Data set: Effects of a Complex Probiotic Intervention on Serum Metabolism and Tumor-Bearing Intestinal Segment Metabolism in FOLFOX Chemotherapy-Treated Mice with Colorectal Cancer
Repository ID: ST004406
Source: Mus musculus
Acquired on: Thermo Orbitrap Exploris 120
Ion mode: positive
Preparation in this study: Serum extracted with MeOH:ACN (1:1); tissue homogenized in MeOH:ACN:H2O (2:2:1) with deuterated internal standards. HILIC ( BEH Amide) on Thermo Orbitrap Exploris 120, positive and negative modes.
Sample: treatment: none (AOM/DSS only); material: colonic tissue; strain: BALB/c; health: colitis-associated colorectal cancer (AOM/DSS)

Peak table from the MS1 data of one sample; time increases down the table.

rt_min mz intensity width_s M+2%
0.68 678.541 1.6e5 5 -
0.68 757.051 1.6e5 5 -
0.68 79.949 1.3e5 3 -
0.68 526.313 1.0e5 3 -
0.70 353.232 1.4e6 6 -
0.70 111.055 1.3e6 5 -
0.70 314.305 8.5e5 3 -
0.70 744.496 3.4e5 5 -
0.70 312.289 3.4e5 2 -
0.70 150.055 2.1e5 15 -
0.70 302.170 1.7e5 4 -
0.70 337.273 1.5e5 4 -
0.70 319.226 1.3e5 7 -
0.70 745.053 1.3e5 4 -
0.70 323.105 1.0e5 3 -
0.71 326.232 5.9e5 4 -
0.71 371.290 4.8e5 5 -
0.71 228.268 4.4e5 3 -
0.71 300.191 3.2e5 6 -
0.71 509.287 2.5e5 3 -
0.71 381.263 2.4e5 4 -
0.71 750.592 2.4e5 7 -
0.71 676.490 1.6e5 5 -
0.71 712.490 1.3e5 5 -
0.71 430.315 1.3e5 5 -
0.71 864.644 9.4e4 5 -
0.72 692.521 1.2e6 5 -
0.72 690.506 8.0e5 6 -
0.72 99.055 6.3e5 28 -
0.72 168.065 3.3e5 11 -
0.72 688.490 2.2e5 4 -
0.72 754.476 1.4e5 5 -
0.72 381.188 1.4e5 3 -
0.72 822.561 1.3e5 5 -
0.72 155.129 1.2e5 17 -
0.72 807.515 1.1e5 13 -
0.73 678.506 1.5e6 5 10
0.73 113.071 7.1e5 4 -
0.73 88.076 3.8e5 33 -
0.73 826.598 3.7e5 8 -
